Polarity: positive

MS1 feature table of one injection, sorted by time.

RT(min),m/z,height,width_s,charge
17.71,406.327,3.3e1,8,-
17.71,509.472,2.8e1,5,-
17.72,658.623,5.3e1,7,-
17.72,581.573,4.8e1,12,-
17.72,595.602,4.6e1,6,-
17.72,647.612,4.4e1,6,-
17.72,547.493,4.0e1,7,-
17.72,273.166,2.4e1,7,-
17.72,507.467,2.3e1,9,-
17.72,362.926,2.0e1,4,-
17.72,410.339,1.2e1,5,-
17.72,633.609,4.8e1,5,-
17.72,526.533,4.7e1,3,-
17.72,539.524,4.5e1,6,-
17.72,645.601,3.6e1,9,-
17.72,498.498,2.2e1,4,-
17.72,744.738,2.2e1,3,-
17.72,761.602,1.5e1,3,-
17.73,524.510,5.3e1,10,-
17.73,615.561,5.1e1,3,-
17.73,553.534,4.9e1,6,-
17.73,621.608,4.8e1,4,-
17.73,521.481,3.0e1,4,-
17.73,443.330,2.8e1,4,-
17.73,501.399,2.1e1,3,-
17.73,165.115,9.1e0,4,-
17.74,551.525,5.2e1,3,-
17.74,702.679,4.7e1,3,-
17.74,510.493,4.2e1,5,-
17.74,357.259,4.0e1,5,-
17.74,512.510,3.8e1,5,-
17.74,521.468,3.6e1,6,-
17.74,401.288,3.2e1,7,-
17.74,313.241,2.9e1,5,-
17.74,518.469,2.5e1,8,-
17.74,505.454,2.2e1,5,-
17.75,655.587,3.2e1,4,-
17.75,659.624,3.0e1,8,-
17.75,682.616,2.5e1,9,-
17.76,638.661,5.3e1,5,-
17.76,589.536,4.8e1,9,-
17.76,747.564,2.1e1,4,-
17.76,331.208,1.5e1,3,-
17.77,686.632,4.7e1,5,-
17.77,663.662,4.4e1,3,-
17.77,534.496,4.4e1,14,-
17.77,537.514,4.2e1,3,-
17.77,533.484,3.5e1,5,-
17.77,489.392,3.3e1,5,-
17.77,478.426,1.8e1,4,-
17.77,581.576,5.3e1,2,-
17.77,599.528,4.6e1,6,-
17.77,586.514,4.2e1,5,-
17.77,694.482,2.2e1,5,-
17.77,720.741,1.8e1,5,-
17.77,326.871,1.4e1,4,-
17.78,617.577,4.4e1,4,-
17.78,584.609,4.2e1,3,-
17.78,690.688,4.0e1,4,-
17.78,506.460,2.1e1,4,-
17.78,555.457,2.1e1,2,-
17.78,479.430,2.0e1,5,-
17.78,124.084,1.6e1,7,-
17.79,217.107,3.4e1,6,-
17.79,675.663,3.3e1,6,-
17.80,674.647,5.1e1,2,-
17.81,695.630,3.0e1,5,-
17.83,121.961,3.8e1,3,-
17.83,163.990,2.6e1,3,-
17.83,126.966,4.5e1,4,-
17.84,399.822,2.1e1,4,-
17.85,158.006,2.2e1,4,-
17.86,454.750,1.6e1,5,-
17.87,155.974,2.3e1,6,-
17.88,479.706,2.8e1,4,-
17.88,283.910,1.9e1,4,-
17.88,139.468,1.2e1,4,-
17.89,341.813,4.2e1,5,-
17.89,425.760,3.7e1,4,-
17.89,429.730,3.0e1,2,-
17.89,446.715,2.9e1,5,-
17.89,211.897,1.4e1,3,-
17.89,492.721,2.0e1,6,-
17.89,217.857,2.0e1,12,-
17.89,362.788,1.8e1,3,-
17.89,170.976,1.7e1,4,-
17.89,215.877,1.6e1,3,-
17.90,133.930,5.0e1,3,-
17.90,145.932,4.6e1,4,-
17.90,199.988,4.5e1,7,-
17.91,294.863,2.5e1,4,-
17.91,375.780,1.2e1,4,-
17.91,393.797,8.1e0,4,-
17.92,187.957,2.2e1,6,-
17.92,127.970,1.7e1,7,-
17.93,156.966,5.1e1,7,-
17.93,110.520,3.6e1,12,-
17.93,183.980,2.7e1,4,-
17.93,139.001,1.5e1,4,-
17.93,204.968,1.3e1,3,-
17.93,167.987,1.2e1,4,-
17.94,131.975,2.3e1,6,-
17.94,109.023,1.7e1,10,-
17.94,187.963,1.7e1,7,-
17.94,112.519,1.2e1,7,-
17.94,110.968,1.2e1,2,-
17.94,117.968,9.1e0,4,-
17.94,332.878,8.1e0,5,-
17.94,149.954,5.2e1,10,-
17.94,140.993,1.9e1,5,-
17.94,127.457,1.5e1,4,-
17.94,508.708,1.1e1,3,-
17.95,288.891,1.4e1,7,-
17.95,265.886,8.5e0,4,-
17.96,152.998,2.3e1,5,-
17.96,136.463,1.8e1,5,-
17.96,138.969,1.5e1,4,-
17.97,512.821,4.6e1,4,-
17.97,185.985,3.3e1,5,-
17.97,146.976,2.8e1,5,-
17.97,136.460,1.9e1,5,-
17.97,330.796,1.4e1,4,-
17.97,391.787,1.4e1,2,-
17.97,170.980,7.2e0,4,-
17.98,304.894,4.8e1,7,-
17.98,494.811,4.0e1,9,-
17.98,206.433,1.0e1,3,-
17.98,484.727,7.1e0,3,-
17.99,275.886,5.3e1,5,-
17.99,113.016,1.0e1,3,-
17.99,134.479,1.0e1,6,-
17.99,671.636,1.0e1,5,-
17.99,184.990,3.0e1,6,-
17.99,131.969,2.2e1,7,-
17.99,305.900,1.9e1,9,-
18.00,126.960,2.8e1,4,-
18.00,180.991,1.9e1,7,-
18.00,109.022,1.7e1,10,-
18.00,110.960,1.5e1,4,-
18.00,160.976,1.0e1,7,-
18.01,525.715,1.9e1,8,-
18.01,138.993,1.9e1,3,-
18.01,242.889,1.8e1,10,-
18.01,392.803,9.7e0,3,-
18.01,145.985,8.1e0,4,-
18.02,260.872,3.3e1,4,-
18.02,185.924,1.7e1,6,-
18.02,158.003,1.2e1,5,-
18.02,454.786,1.1e1,6,-
18.03,276.899,4.1e1,3,-
18.03,131.972,2.8e1,3,-
18.03,230.891,1.7e1,6,-
18.04,136.462,2.1e1,8,-
18.04,238.371,1.7e1,7,-
18.04,129.955,1.7e1,7,-
18.04,364.794,1.4e1,7,-
18.04,316.807,8.1e0,3,-
18.05,171.992,5.2e1,6,-
18.05,140.959,2.5e1,8,-
18.05,218.865,2.5e1,3,-
18.05,131.935,1.1e1,6,-
18.05,153.005,1.5e1,7,-
18.06,241.890,4.7e1,6,-
18.06,217.853,1.6e1,7,-
18.06,285.887,1.5e1,4,-
18.06,291.861,1.3e1,4,-
18.06,102.091,1.3e1,5,-
18.07,509.723,2.8e1,7,-
18.07,131.931,1.5e1,4,-
18.08,304.894,3.9e1,2,-
18.08,480.724,3.5e1,8,-
18.08,361.797,1.8e1,3,-
18.08,597.650,1.5e1,3,-
18.08,102.014,7.1e0,8,-
18.08,170.970,7.1e0,7,-
18.09,145.934,4.8e1,7,-
18.09,334.788,1.3e1,5,-
18.10,171.997,3.1e1,5,-
18.10,193.916,8.9e0,7,-
18.10,133.932,8.1e0,4,-
18.11,111.018,5.3e1,9,-
18.11,126.958,1.6e1,5,-
18.11,208.949,9.1e0,4,-
18.12,165.447,7.1e0,4,-
18.12,108.967,6.9e0,9,-
18.13,115.971,4.2e1,4,-
18.13,256.892,2.8e1,6,-
18.13,435.716,1.7e1,4,-
18.13,165.970,7.1e0,5,-
18.14,293.841,7.1e0,5,-
18.15,236.943,1.0e1,5,-
18.16,305.895,2.4e1,8,-
18.16,365.786,1.3e1,4,-
18.16,318.796,3.5e1,9,-
18.16,149.953,2.1e1,7,-
18.16,671.649,7.1e0,4,-
18.17,115.970,4.0e1,6,-
18.18,263.869,4.3e1,20,-
18.18,244.873,3.3e1,11,-
18.18,238.379,1.4e1,6,-
18.19,136.463,8.1e0,4,-
18.20,509.718,1.8e1,5,-
18.20,184.985,1.6e1,6,-
18.21,259.887,2.8e1,8,-
18.21,108.963,1.2e1,3,-
18.21,334.874,7.1e0,6,-
18.21,410.782,8.1e0,4,-
18.22,361.807,1.3e1,2,-
18.22,481.729,1.1e1,4,-
18.22,163.941,9.1e0,4,-
18.23,149.954,1.5e1,10,-
18.24,126.965,1.7e1,4,-
18.24,116.964,7.0e0,4,-
18.25,256.885,2.3e1,6,-
18.25,201.007,1.8e1,9,-
18.25,235.865,1.4e1,3,-
18.25,291.851,1.0e1,5,-
18.26,143.960,4.9e1,27,-
18.26,193.927,1.5e1,4,-
18.27,118.941,1.6e1,3,-
18.27,107.957,8.1e0,3,-
18.27,186.959,5.2e1,17,-
18.27,131.971,1.4e1,8,-
18.28,156.971,2.0e1,4,-
18.28,361.792,1.4e1,7,-
18.28,108.960,1.2e1,6,-
18.28,236.933,9.1e0,6,-
18.28,265.871,6.8e0,4,-
18.30,115.965,3.3e1,6,-
18.30,453.790,1.8e1,6,-
18.30,138.991,7.1e0,5,-
18.31,408.788,3.7e1,13,-
18.31,263.867,3.4e1,4,-
18.31,115.969,2.7e1,9,-
18.31,195.910,6.9e0,7,-
18.32,193.922,1.1e1,4,-
18.32,146.934,9.1e0,2,-
18.32,306.888,7.1e0,6,-
18.32,256.903,1.0e1,6,-
18.32,509.717,8.1e0,3,-
18.33,363.799,2.7e1,5,-
18.33,235.876,1.5e1,5,-
18.33,101.968,1.2e1,4,-
18.33,140.996,9.1e0,6,-
18.34,260.875,1.6e1,6,-
18.34,163.946,7.1e0,3,-
18.35,154.998,4.7e1,10,-
18.35,154.961,1.2e1,7,-
18.35,144.975,1.0e1,4,-
18.37,263.872,3.2e1,4,-
18.37,126.974,1.4e1,5,-
18.38,137.972,1.2e1,3,-
18.38,102.092,1.4e1,9,-
18.41,163.938,1.1e1,5,-
18.42,305.899,1.3e1,2,-
18.42,304.893,1.1e1,3,-
18.43,145.954,2.3e1,4,-
18.43,217.864,1.2e1,6,-
18.44,117.938,3.9e1,16,-
18.44,124.955,8.1e0,4,-
18.44,102.008,7.1e0,3,-
18.45,262.867,1.7e1,5,-
18.46,414.737,8.1e0,6,-
18.47,143.964,4.3e1,10,-
18.47,145.930,3.6e1,8,-
18.48,111.972,2.2e1,6,-
18.48,156.963,1.1e1,4,-
18.49,136.956,7.1e0,3,-
18.50,142.965,4.8e1,9,-
18.50,159.968,3.1e1,9,-
18.50,144.947,7.1e0,4,-
18.51,246.864,4.9e1,11,-
18.52,146.938,2.4e1,4,-
18.54,128.955,5.4e1,8,-
18.54,100.933,2.8e1,24,-
18.55,107.952,1.5e1,8,-
18.55,112.955,1.2e1,6,-
18.55,242.887,9.1e0,4,-
18.56,114.970,2.2e1,10,-
18.56,163.940,2.0e1,12,-
18.58,128.952,4.7e1,21,-
18.58,186.962,3.1e1,7,-
18.58,276.897,1.0e1,3,-
18.60,117.936,3.9e1,8,-
18.60,135.946,3.7e1,14,-
18.61,146.937,2.6e1,4,-
18.62,156.002,9.1e0,4,-
18.63,101.963,7.1e0,6,-
18.65,102.088,2.0e1,2,-
18.65,115.975,1.3e1,6,-
18.65,140.994,1.0e1,7,-
18.65,137.963,8.1e0,4,-
18.66,305.909,9.1e0,3,-
18.67,185.980,6.5e0,4,-
18.68,143.960,3.8e1,7,-
18.68,107.953,1.8e1,6,-
18.68,262.860,1.1e1,4,-
18.68,131.968,7.1e0,4,-
18.69,159.973,2.2e1,3,-
18.69,163.945,1.4e1,3,-
18.71,130.970,4.2e1,5,-
18.71,144.964,1.0e1,3,-
18.71,139.962,2.6e1,4,-
18.71,140.960,7.2e0,3,-
18.72,263.868,2.3e1,8,-
18.72,107.949,2.2e1,9,-
18.74,146.939,2.8e1,5,-
18.74,453.776,1.0e1,3,-
18.76,139.967,3.2e1,10,-
18.76,111.968,1.3e1,2,-
18.77,101.967,6.4e0,11,-
18.80,116.955,8.0e0,6,-
18.81,154.964,1.2e1,8,-
18.82,135.947,3.9e1,7,-
18.82,145.931,4.7e1,11,-
18.82,163.940,1.9e1,6,-
18.83,137.961,1.0e1,4,-
18.84,258.886,2.1e1,8,-
18.84,235.867,1.3e1,5,-
18.85,160.988,8.8e0,7,-
18.89,135.948,4.8e1,6,-
18.89,143.961,4.0e1,19,-
18.91,146.935,3.1e1,4,-
18.91,408.790,1.8e1,3,-
18.93,303.887,8.1e0,8,-
18.93,142.964,2.3e1,5,-
18.94,130.968,3.5e1,13,-
18.95,145.934,4.8e1,10,-
18.95,146.940,2.7e1,10,-
18.98,155.001,1.5e1,9,-
19.00,107.952,2.2e1,4,-
19.01,117.936,5.4e1,21,-
19.02,184.990,1.0e1,3,-
19.03,235.867,1.0e1,4,-
19.04,100.934,2.4e1,15,-
19.04,102.092,2.2e1,23,-
19.06,135.948,5.4e1,15,-
19.07,101.965,8.1e0,7,-
19.09,117.937,5.2e1,25,-
19.09,236.950,8.1e0,5,-
19.10,143.958,3.1e1,5,-
19.11,145.929,3.5e1,5,-
19.12,159.965,1.5e1,7,-
19.13,147.948,7.8e0,4,-
19.15,263.870,1.6e1,5,-
19.15,154.967,6.9e0,5,-
19.16,186.961,2.5e1,5,-
19.18,185.989,9.1e0,8,-
19.18,119.940,8.1e0,5,-
19.19,143.960,3.6e1,18,-
19.19,146.937,2.6e1,4,-
19.19,107.953,2.4e1,14,-
19.20,135.944,5.2e1,10,-
19.20,145.936,4.5e1,4,-
19.20,139.022,1.0e1,4,-
19.20,139.964,2.2e1,11,-
19.24,185.992,9.0e0,3,-
19.25,100.936,1.8e1,4,-
19.25,130.967,2.9e1,13,-
19.26,144.956,1.1e1,5,-
19.27,303.878,9.1e0,4,-
19.28,139.967,2.0e1,8,-
19.30,363.795,7.1e0,3,-
19.31,117.934,4.5e1,4,-
19.34,100.934,1.5e1,6,-
19.34,184.989,7.1e0,7,-
19.36,144.953,8.2e0,5,-
19.37,142.966,2.0e1,4,-
19.38,146.936,2.1e1,7,-
19.38,303.874,8.3e0,7,-
19.42,130.970,2.3e1,5,-
19.42,163.940,1.5e1,5,-
19.43,145.933,4.1e1,11,-
19.45,101.964,7.1e0,3,-
